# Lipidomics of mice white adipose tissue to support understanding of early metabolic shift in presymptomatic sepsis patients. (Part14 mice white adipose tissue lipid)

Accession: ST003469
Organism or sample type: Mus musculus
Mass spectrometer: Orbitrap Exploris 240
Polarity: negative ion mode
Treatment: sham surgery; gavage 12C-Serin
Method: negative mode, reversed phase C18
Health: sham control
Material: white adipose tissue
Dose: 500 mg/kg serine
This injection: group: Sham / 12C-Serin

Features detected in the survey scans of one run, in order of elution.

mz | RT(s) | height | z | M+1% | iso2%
805.992 | 203 | 3.2e5 | 1 | 58 | 81
795.963 | 203 | 2.2e5 | 1 | 62 | 108
787.067 | 203 | 1.8e5 | 1 | 74 | 78
255.822 | 203 | 1.7e5 | - | - | -
799.959 | 203 | 1.2e5 | 1 | 52 | -
494.106 | 203 | 1.2e5 | - | - | -
444.106 | 205 | 8.9e4 | - | - | -
650.065 | 206 | 9.9e4 | - | - | -
621.111 | 207 | 4.9e5 | 1 | 42 | 34
630.007 | 207 | 3.5e5 | 1 | 42 | 107
640.036 | 207 | 3.2e5 | 1 | 49 | 72
261.892 | 207 | 2.0e5 | - | - | -
232.764 | 207 | 1.1e5 | - | - | -
313.968 | 207 | 1.0e5 | - | - | -
734.019 | 208 | 8.0e5 | 1 | 58 | -
754.074 | 208 | 4.0e5 | 1 | 57 | -
984.291 | 208 | 1.3e5 | - | - | -
567.088 | 209 | 8.0e5 | 1 | 44 | 44
1276.184 | 209 | 7.1e5 | 1 | 102 | -
203.087 | 209 | 5.3e5 | - | - | -
759.004 | 209 | 4.9e5 | 1 | 50 | 69
651.103 | 209 | 4.2e5 | - | - | -
769.032 | 209 | 3.1e5 | 1 | 57 | 38
814.012 | 209 | 3.1e5 | 1 | 53 | 65
824.042 | 209 | 2.4e5 | 1 | 73 | 58
589.070 | 209 | 2.3e5 | 1 | 50 | -
203.074 | 209 | 2.3e5 | - | - | -
773.971 | 209 | 2.2e5 | - | - | -
771.109 | 209 | 2.0e5 | 1 | 49 | -
796.009 | 209 | 1.9e5 | 1 | 66 | 67
672.101 | 209 | 1.8e5 | - | - | -
639.127 | 209 | 1.8e5 | 1 | 63 | -
297.047 | 209 | 1.7e5 | - | - | -
703.024 | 209 | 1.7e5 | - | - | -
957.261 | 209 | 1.5e5 | 1 | 94 | 45
762.076 | 209 | 1.5e5 | 1 | 55 | -
683.135 | 209 | 1.4e5 | - | - | -
956.259 | 209 | 1.3e5 | - | - | -
684.135 | 209 | 1.3e5 | - | - | -
670.115 | 209 | 1.2e5 | - | - | -
201.071 | 209 | 1.1e5 | - | - | -
232.915 | 209 | 1.1e5 | - | - | -
204.974 | 209 | 1.1e5 | - | - | -
373.045 | 209 | 9.6e4 | - | - | -
227.493 | 209 | 9.0e4 | - | - | -
593.122 | 209 | 3.6e5 | 1 | 49 | -
699.106 | 209 | 2.0e5 | 1 | 42 | 56
770.106 | 209 | 1.8e5 | - | - | -
294.885 | 209 | 1.7e5 | - | - | -
795.088 | 209 | 1.7e5 | 1 | 67 | -
701.026 | 209 | 1.6e5 | - | - | -
761.080 | 209 | 1.4e5 | - | - | -
771.976 | 209 | 1.2e5 | - | - | -
700.020 | 209 | 1.2e5 | - | - | -
721.963 | 209 | 1.2e5 | - | - | -
806.037 | 209 | 1.2e5 | - | - | -
711.069 | 209 | 9.8e4 | 1 | 63 | 93
729.994 | 209 | 9.4e4 | - | - | -
524.849 | 209 | 9.2e4 | - | - | -
595.100 | 210 | 1.2e5 | - | - | -
641.105 | 210 | 1.0e5 | - | - | -
341.049 | 211 | 2.2e5 | - | - | -
201.802 | 211 | 8.9e4 | - | - | -
430.090 | 212 | 1.2e5 | - | - | -
671.099 | 213 | 4.7e5 | 1 | 65 | 44
785.092 | 213 | 3.6e5 | 1 | 63 | 49
707.076 | 213 | 2.9e5 | 1 | 66 | 89
770.017 | 213 | 2.5e5 | 1 | 60 | 49
482.166 | 213 | 1.5e5 | - | - | -
717.105 | 213 | 1.2e5 | 1 | 49 | 51
520.140 | 213 | 9.2e4 | - | - | -
518.142 | 213 | 9.0e4 | - | - | -
432.087 | 213 | 8.9e4 | - | - | -
759.987 | 213 | 5.8e5 | 1 | 61 | 77
741.062 | 213 | 4.2e5 | 1 | 56 | 49
797.962 | 213 | 3.1e5 | 1 | 55 | 46
795.963 | 213 | 2.5e5 | 1 | 66 | -
303.939 | 214 | 1.6e5 | - | - | -
714.056 | 215 | 1.4e5 | 1 | 60 | 63
263.889 | 215 | 1.4e5 | - | - | -
679.945 | 215 | 1.1e5 | 1 | 44 | 103
681.078 | 216 | 6.8e5 | 1 | 54 | 38
689.974 | 216 | 5.9e5 | 1 | 52 | 94
700.002 | 216 | 5.3e5 | 1 | 55 | 64
693.968 | 216 | 2.1e5 | 1 | 34 | 19
710.031 | 216 | 1.4e5 | 1 | 49 | 35
207.837 | 217 | 5.2e5 | - | - | -
630.007 | 218 | 3.7e5 | 1 | 43 | 93
621.111 | 219 | 4.2e5 | 1 | 48 | 28
640.036 | 219 | 3.5e5 | 1 | 44 | 56
634.002 | 219 | 1.2e5 | - | - | -
446.103 | 219 | 9.4e4 | - | - | -
205.840 | 221 | 5.5e5 | - | - | -
209.834 | 221 | 1.9e5 | - | - | -
444.106 | 221 | 9.6e4 | - | - | -
305.936 | 222 | 1.0e5 | - | - | -
538.411 | 224 | 1.3e5 | - | - | -
806.043 | 225 | 4.3e5 | 1 | 55 | -
886.053 | 225 | 2.6e5 | 1 | 72 | -
826.100 | 225 | 2.3e5 | - | - | -
